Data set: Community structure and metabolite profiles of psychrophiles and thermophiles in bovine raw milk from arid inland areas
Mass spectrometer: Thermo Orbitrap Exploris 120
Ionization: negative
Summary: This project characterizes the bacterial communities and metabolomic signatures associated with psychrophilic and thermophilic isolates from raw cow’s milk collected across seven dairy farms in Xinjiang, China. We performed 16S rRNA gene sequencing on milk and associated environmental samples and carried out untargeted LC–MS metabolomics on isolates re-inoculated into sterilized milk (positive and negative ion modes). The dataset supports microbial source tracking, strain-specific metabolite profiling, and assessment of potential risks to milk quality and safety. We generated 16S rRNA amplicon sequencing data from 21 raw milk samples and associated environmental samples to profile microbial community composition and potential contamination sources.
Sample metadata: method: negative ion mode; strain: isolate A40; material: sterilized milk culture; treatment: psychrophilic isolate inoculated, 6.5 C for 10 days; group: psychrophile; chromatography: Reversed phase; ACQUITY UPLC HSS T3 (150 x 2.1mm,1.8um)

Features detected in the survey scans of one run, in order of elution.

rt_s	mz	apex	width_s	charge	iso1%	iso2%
99	112.9556	1.4e4	45	-	-	-
100	116.9245	1.0e4	8	-	-	-
100	198.9550	1.5e4	36	-	-	-
101	194.8974	2.4e4	4	-	-	-
101	173.0558	1.1e4	2	-	-	-
101	214.9501	1.0e4	37	-	-	-
102	131.0356	2.7e4	143	-	-	-
102	255.8815	2.0e4	29	-	-	-
103	117.9292	1.5e5	4	-	-	-
103	130.9842	3.2e4	34	-	-	-
103	275.8895	1.3e4	11	-	-	-
103	394.8693	1.1e4	5	-	-	-
103	101.0249	1.1e5	4	-	-	-
103	273.8924	7.7e4	39	-	-	-
103	234.8732	7.0e4	91	-	-	-
103	112.9866	6.5e4	1	-	-	-
103	239.8724	4.8e4	85	-	-	-
103	128.0359	4.3e4	33	-	-	-
103	327.9921	2.7e4	5	-	-	-
103	173.0562	1.3e4	5	-	-	-
103	509.9609	1.0e4	4	-	-	-
103	236.8714	4.5e4	81	-	-	-
103	441.9726	1.9e4	5	-	-	-
103	274.8913	1.7e4	41	-	-	-
103	266.0213	1.0e4	5	-	-	-
104	200.0305	1.4e5	5	1	10	-
104	238.8711	8.1e4	86	-	-	-
104	237.8722	7.4e4	85	-	-	-
104	312.0146	2.2e4	4	-	-	-
104	457.9504	1.9e4	5	-	-	-
104	181.0069	1.1e4	5	-	-	-
104	571.9318	1.4e4	5	-	-	-
104	395.9796	1.1e4	5	-	-	-
104	199.0368	3.6e4	5	-	-	-
105	217.8548	1.3e4	30	-	-	-
105	315.8953	1.3e4	23	-	-	-
106	112.9862	7.2e4	10	-	-	-
106	317.8916	1.2e4	51	-	-	-
107	140.9867	1.4e4	10	-	-	-
107	117.0199	3.2e4	119	-	-	-
109	196.0116	1.3e4	5	-	-	-
109	133.0513	1.2e4	14	-	-	-
110	173.0563	1.1e4	6	-	-	-
110	216.8547	4.4e4	70	-	-	-
111	101.0249	1.0e5	5	-	-	-
112	470.9066	1.1e4	35	-	-	-
112	173.0364	1.0e4	5	-	-	-
113	114.9346	5.6e4	37	-	-	-
114	117.9292	1.2e5	4	-	-	-
116	458.8892	1.2e4	12	-	-	-
116	101.0250	1.0e5	3	-	-	-
116	130.9842	4.7e4	22	-	-	-
117	486.8843	1.9e4	103	-	-	-
118	558.9619	1.1e4	49	-	-	-
119	101.0250	1.0e5	3	-	-	-
120	117.9293	1.2e5	4	-	-	-
121	570.8545	1.6e4	75	-	-	-
121	173.0561	1.1e4	5	-	-	-
122	160.9768	5.5e4	136	-	-	-
122	101.0250	1.1e5	3	-	-	-
122	403.9198	1.7e4	40	-	-	-
122	126.0315	1.2e4	19	-	-	-
125	130.9842	4.5e4	2	-	-	-
126	117.9292	1.2e5	6	-	-	-
127	272.9602	4.1e4	53	-	-	-
127	274.9577	1.5e4	36	-	-	-
128	159.9797	4.3e4	141	1	20	-
128	402.9183	4.9e4	99	-	-	-
129	244.9652	1.3e4	33	-	-	-
130	101.0249	9.8e4	1	-	-	-
130	140.9867	1.3e4	76	-	-	-
130	616.8479	1.2e4	35	-	-	-
131	117.9292	1.1e5	3	-	-	-
131	404.9159	1.5e4	47	-	-	-
131	273.9613	1.2e4	35	-	-	-
132	101.0249	1.1e5	2	-	-	-
132	288.9377	1.7e5	189	-	-	-
133	101.0249	1.0e5	7	-	-	-
133	290.9347	2.7e4	149	-	-	-
133	122.0253	4.7e4	39	-	-	-
134	130.9842	4.9e4	3	1	17	-
135	117.9292	1.0e5	1	-	-	-
136	322.9428	1.1e4	31	-	-	-
137	126.0315	1.1e4	40	-	-	-
137	117.9292	1.1e5	8	-	-	-
138	116.0722	2.9e4	1	-	-	-
139	112.9862	5.8e4	13	-	-	-
140	289.9390	3.0e4	163	-	-	-
140	101.0249	9.2e4	2	-	-	-
143	130.9842	4.7e4	5	-	-	-
145	117.9292	9.5e4	4	-	-	-
145	101.0249	9.7e4	4	-	-	-
145	128.0359	4.1e4	23	-	-	-
146	112.9862	5.7e4	4	-	-	-
148	130.9842	4.2e4	4	-	-	-
149	117.9292	9.0e4	2	-	-	-
149	194.8949	1.6e4	6	-	-	-
152	101.0249	1.0e5	8	-	-	-
153	117.9292	9.0e4	4	-	-	-
154	114.9346	4.3e4	20	-	-	-
156	112.9866	5.2e4	3	-	-	-
156	128.0359	3.6e4	4	-	-	-
156	130.9842	4.1e4	13	-	-	-
157	101.0249	1.0e5	2	-	-	-
157	419.8977	2.2e4	104	-	-	-
159	101.0249	9.7e4	4	-	-	-
161	112.9866	5.1e4	2	-	-	-
161	586.8319	1.9e4	128	-	-	-
162	101.0249	9.8e4	1	-	-	-
165	101.0249	1.0e5	2	-	-	-
165	117.9292	8.6e4	5	-	-	-
165	420.8927	1.9e4	122	-	-	-
166	194.9251	1.2e4	32	-	-	-
167	406.8788	1.8e4	85	-	-	-
167	111.0205	5.2e4	14	-	-	-
168	472.8519	1.1e4	39	-	-	-
169	194.8948	1.1e4	4	-	-	-
169	146.9618	1.2e5	75	-	-	-
170	101.0249	9.7e4	5	-	-	-
171	114.9346	4.1e4	28	-	-	-
172	130.9842	4.4e4	26	-	-	-
172	176.9528	1.1e4	72	-	-	-
173	148.9194	1.3e4	83	-	-	-
173	602.8098	1.2e4	45	-	-	-
174	194.9251	1.1e4	8	-	-	-
174	305.9187	1.7e4	95	-	-	-
176	101.0249	9.7e4	10	-	-	-
177	117.9292	8.0e4	6	-	-	-
177	194.9248	1.1e4	1	-	-	-
178	434.8736	7.7e4	96	-	-	-
179	175.9602	4.7e4	147	-	-	-
179	194.9180	1.1e4	11	-	-	-
180	502.8643	1.8e4	126	-	-	-
181	117.9292	8.0e4	1	-	-	-
181	194.8949	1.1e4	8	-	-	-
181	126.0315	1.1e4	25	-	-	-
182	101.0249	9.6e4	7	-	-	-
183	632.8257	2.1e4	98	-	-	-
184	146.9618	1.2e5	112	-	-	-
185	176.9609	1.9e4	102	-	-	-
185	574.9396	1.7e4	129	1	30	-
185	664.7805	1.1e4	5	-	-	-
185	488.8330	1.0e4	40	-	-	-
186	128.0359	3.7e4	5	-	-	-
186	534.8221	1.5e4	61	-	-	-
187	178.9497	3.5e4	118	-	-	-
187	112.9867	4.6e4	3	-	-	-
187	590.9172	1.4e4	75	-	-	-
188	648.8032	2.3e4	64	-	-	-
188	634.8235	1.0e4	11	-	-	-
188	117.9292	7.4e4	16	-	-	-
188	194.9251	1.2e4	11	-	-	-
190	418.8960	9.4e4	139	-	-	-
190	112.9862	5.6e4	4	-	-	-
190	454.8413	1.2e4	61	-	-	-
192	518.8442	1.7e4	66	-	-	-
192	452.8466	2.8e4	80	-	-	-
192	194.9251	1.1e4	8	-	-	-
196	182.0466	9.9e4	30	1	11	-
196	128.0359	3.9e4	17	-	-	-
197	130.9842	3.8e4	7	-	-	-
198	194.9251	1.3e4	7	-	-	-
200	117.9292	8.0e4	6	-	-	-
200	149.9951	1.3e4	8	-	-	-
201	126.0314	1.1e4	6	-	-	-
201	213.9646	1.1e4	4	-	-	-
201	101.0249	9.9e4	17	-	-	-
203	130.9842	4.0e4	39	-	-	-
204	436.8684	2.2e4	108	-	-	-
205	117.9292	8.4e4	3	-	-	-
205	146.9240	3.3e4	131	-	-	-
205	101.0249	1.0e5	5	-	-	-
207	128.0358	3.5e4	2	-	-	-
208	111.0205	5.4e4	32	-	-	-
209	194.9250	1.2e4	5	-	-	-
210	194.9171	1.3e4	6	-	-	-
210	225.1142	1.1e4	3	-	-	-
210	209.0827	1.2e4	10	-	-	-
211	194.9182	1.0e4	4	-	-	-
211	117.9292	8.7e4	2	-	-	-
212	101.0249	9.5e4	2	-	-	-
213	128.0359	3.9e4	6	-	-	-
213	194.9250	1.2e4	3	-	-	-
214	117.9292	9.5e4	4	-	-	-
214	114.9346	4.3e4	23	-	-	-
215	101.0249	9.7e4	6	-	-	-
216	183.1034	1.6e4	31	-	-	-
217	194.9250	1.2e4	5	-	-	-
217	438.8650	1.6e4	82	-	-	-
218	194.9162	1.5e4	7	-	-	-
219	194.9183	1.1e4	8	-	-	-
219	117.9292	9.8e4	5	-	-	-
219	244.9984	1.4e4	18	-	-	-
220	101.0249	9.2e4	2	-	-	-
220	194.9249	1.1e4	2	-	-	-
221	129.0199	2.5e4	31	-	-	-
221	230.9977	1.0e4	2	-	-	-
221	432.9628	1.1e4	36	-	-	-
222	194.9182	1.3e4	3	-	-	-
222	306.9106	1.2e4	96	-	-	-
222	194.8945	1.1e4	5	-	-	-
223	100.9341	4.3e4	24	-	-	-
223	194.9250	1.2e4	3	-	-	-
224	101.0249	1.0e5	6	-	-	-
224	542.0361	1.3e4	4	2	37	-
224	421.1383	2.1e4	4	-	-	-
224	126.0314	1.1e4	19	-	-	-
226	117.9292	1.0e5	2	-	-	-
226	207.0129	1.2e4	3	-	-	-
227	102.9341	1.9e4	99	-	-	-
227	117.9292	1.2e5	3	-	-	-
227	192.9296	2.9e4	137	-	-	-
228	194.9250	1.6e4	4	-	-	-
228	194.9893	1.4e4	17	-	-	-
229	121.0300	4.6e4	10	-	-	-
229	194.9172	1.4e4	4	-	-	-
229	324.8835	1.7e4	104	-	-	-
230	237.0807	1.0e4	3	-	-	-
230	121.0300	7.9e4	3	1	10	-
230	213.0265	3.4e4	29	-	-	-
231	390.9008	1.2e4	24	-	-	-
231	478.9308	1.0e4	21	-	-	-
231	361.1518	1.4e4	4	-	-	-
232	117.9292	1.2e5	3	-	-	-
232	100.9341	5.0e4	8	-	-	-
232	183.0054	4.3e4	11	-	-	-
232	103.0406	1.7e4	8	-	-	-
233	114.9864	1.9e4	2	-	-	-
233	319.1346	1.7e4	6	-	-	-
233	182.0102	4.4e4	10	-	-	-
233	166.0516	1.6e4	7	-	-	-
234	275.0548	1.6e4	7	-	-	-
234	450.9962	3.6e4	5	1	24	-
234	211.0992	2.3e4	13	-	-	-
235	169.0877	1.4e4	12	-	-	-
235	444.8202	1.0e4	21	-	-	-
235	341.0744	1.3e4	3	-	-	-
235	221.0828	3.0e4	5	-	-	-
235	569.2677	1.2e4	2	-	-	-
235	497.3368	1.2e4	2	-	-	-
235	514.3273	1.1e4	2	-	-	-
235	198.9891	1.0e4	9	-	-	-
236	112.9869	4.8e4	1	-	-	-
236	101.0248	1.1e5	1	-	-	-
236	311.1988	2.6e4	3	-	-	-
236	470.1369	1.3e4	5	-	-	-
237	194.9166	1.8e4	3	-	-	-
237	237.0779	1.3e4	2	-	-	-
237	100.9341	6.2e4	7	-	-	-
237	228.1614	2.5e4	2	-	-	-
238	129.0199	3.1e4	49	-	-	-
238	223.0619	1.1e4	3	-	-	-
238	223.0984	1.2e4	7	-	-	-
238	313.2146	1.2e4	2	-	-	-
238	101.0249	1.0e5	2	-	-	-
238	485.1837	1.0e4	5	-	-	-
239	243.1612	1.8e4	6	-	-	-
239	455.1511	3.5e4	3	1	35	-
239	185.1190	1.3e4	28	-	-	-
240	457.1667	1.4e4	2	-	-	-
240	227.1119	1.4e4	2	-	-	-
240	357.2409	1.1e5	3	1	23	-
241	241.1454	1.7e4	12	-	-	-
241	315.1826	1.0e4	6	-	-	-
242	117.9292	1.4e5	7	-	-	-
242	197.0099	1.1e4	12	-	-	-
242	123.9025	7.2e4	2	-	-	-
242	376.8586	1.2e4	18	-	-	-
242	100.9341	7.2e4	4	-	-	-
242	610.4214	2.9e4	3	1	35	-
242	383.0312	2.3e4	2	-	-	-
242	144.9164	2.2e4	71	-	-	-
242	682.3519	1.7e4	2	-	-	-
243	600.3927	1.2e4	2	-	-	-
243	126.0314	1.1e4	9	-	-	-
244	179.9985	4.6e4	2	-	-	-
244	143.9018	2.7e4	2	-	-	-
244	263.9475	2.0e4	2	-	-	-
244	308.9078	1.5e4	3	-	-	-
244	123.9026	7.8e4	4	-	-	-
244	227.1297	2.0e4	8	-	-	-
244	460.9580	3.1e4	117	-	-	-
245	143.9162	1.6e5	219	-	-	-
245	101.0249	1.0e5	8	-	-	-
245	197.0212	2.1e4	9	-	-	-
245	194.8948	1.7e4	2	-	-	-
245	290.8950	1.1e4	14	-	-	-
245	100.9341	7.7e4	3	-	-	-
245	194.9250	1.4e4	20	-	-	-
246	117.9292	1.6e5	7	-	-	-
246	213.1504	1.7e4	3	-	-	-
246	239.1298	1.7e4	3	-	-	-
246	253.1456	1.3e4	6	-	-	-
246	173.0561	1.1e4	17	-	-	-
246	135.0457	2.2e4	3	-	-	-
246	257.1405	2.0e4	3	-	-	-
247	100.9341	7.5e4	1	-	-	-
247	401.0892	3.5e4	2	1	21	-
247	723.5060	2.3e4	2	1	62	-
247	713.4763	1.2e4	2	-	-	-
247	123.9025	7.8e4	3	-	-	-
247	395.0727	1.3e4	3	-	-	-
247	152.0359	1.0e4	11	-	-	-
248	215.1296	1.2e4	65	-	-	-
248	323.0574	6.1e4	2	1	14	-
248	271.1211	4.7e4	4	1	20	-
248	173.0501	1.5e4	2	-	-	-
249	111.0205	5.9e4	39	-	-	-
249	447.1889	4.9e4	2	-	-	-
249	163.0618	1.1e4	4	-	-	-
249	189.0776	1.4e4	3	-	-	-
249	241.0550	1.2e4	2	-	-	-
249	182.9941	1.0e4	17	-	-	-
249	196.0258	2.5e4	4	-	-	-
249	318.8888	1.2e4	17	-	-	-
249	171.9476	1.1e4	37	-	-	-
250	117.9292	1.9e5	3	-	-	-
250	194.9178	1.6e4	2	-	-	-
250	100.9341	9.3e4	4	-	-	-
250	414.2150	2.7e4	2	-	-	-
250	194.8948	1.8e4	4	-	-	-
250	232.9255	1.6e4	9	-	-	-
250	272.1052	1.0e4	6	-	-	-
250	195.9137	1.0e4	4	-	-	-
250	126.0314	1.0e4	11	-	-	-
251	337.7979	1.0e4	12	-	-	-
251	180.9900	5.1e4	7	-	-	-
252	244.9863	1.5e5	6	1	6	-
252	123.9026	7.6e4	3	-	-	-
252	322.8881	4.0e4	128	-	-	-
252	204.9472	1.3e4	3	-	-	-
252	524.8609	1.1e4	3	-	-	-
253	101.0249	1.2e5	3	-	-	-
253	236.0793	2.4e4	2	-	-	-
253	342.1024	1.7e4	2	-	-	-
253	188.1121	1.5e4	2	-	-	-
254	117.9291	1.5e5	2	-	-	-
254	239.1298	1.5e5	2	1	13	-
254	387.1156	4.4e4	2	-	-	-
254	193.1006	3.0e4	2	-	-	-
254	240.9951	1.6e4	2	-	-	-
254	341.1101	1.2e4	2	-	-	-
254	195.1397	6.0e4	2	-	-	-
254	243.1611	1.8e4	5	-	-	-
255	224.0572	1.0e4	3	-	-	-
255	237.1141	1.3e4	2	-	-	-
255	318.9057	1.3e4	2	-	-	-
256	101.0249	1.1e5	2	-	-	-
256	106.0415	4.2e4	2	-	-	-
256	109.0413	1.7e4	5	-	-	-
256	209.1554	1.2e4	3	-	-	-
256	127.0155	3.3e4	185	-	-	-
256	257.1769	1.4e4	5	-	-	-
257	100.9340	1.0e5	3	-	-	-
257	221.0828	3.1e4	3	-	-	-
257	339.2299	1.2e5	2	1	21	-
257	236.0970	5.4e4	2	-	-	-
258	194.9173	1.8e4	4	-	-	-
258	439.1555	1.5e4	2	-	-	-
258	294.9834	2.6e4	3	-	-	-
259	543.1319	9.1e4	2	1	39	6
259	253.1455	3.9e4	2	1	15	-
259	230.9870	3.9e4	3	-	-	-
259	193.0874	1.3e4	2	-	-	-
259	101.0249	1.2e5	4	-	-	-
259	341.2457	1.9e4	2	1	34	-
260	194.9180	1.3e4	4	-	-	-
260	124.0409	4.2e4	109	-	-	-
260	187.1346	1.1e4	6	-	-	-
261	100.9341	7.9e4	2	-	-	-
261	291.9282	3.2e4	2	-	-	-
261	329.2345	2.5e4	3	-	-	-
261	459.0851	2.9e4	2	-	-	-
261	143.9021	1.3e4	2	-	-	-
262	533.2263	5.4e4	2	1	30	-
262	241.0739	1.2e4	5	-	-	-
263	111.0205	6.5e4	16	-	-	-
263	110.0252	1.3e4	25	-	-	-
263	229.1454	1.2e4	12	-	-	-
263	100.9341	9.5e4	2	-	-	-
263	241.1454	2.2e4	3	-	-	-
263	111.0093	1.9e4	5	-	-	-
263	201.0776	1.9e4	2	-	-	-
263	349.0237	1.2e4	3	-	-	-
263	303.1461	2.0e5	2	1	17	-
263	185.0826	1.3e5	2	1	10	-
263	403.0716	5.5e4	2	1	28	-
263	294.9834	3.8e4	3	-	-	-
263	157.0876	2.8e4	2	-	-	-
263	211.0471	1.4e4	8	-	-	-
264	229.0726	1.2e4	2	-	-	-
264	352.0380	1.0e4	5	-	-	-
264	385.1337	2.5e4	2	-	-	-
264	180.0320	2.2e4	5	-	-	-
264	102.9340	1.7e4	7	-	-	-
264	201.1139	1.5e4	19	-	-	-
265	230.9870	2.7e4	5	-	-	-
265	173.1189	1.3e4	4	-	-	-
265	301.0393	1.1e4	2	-	-	-
265	400.9997	1.1e4	20	-	-	-
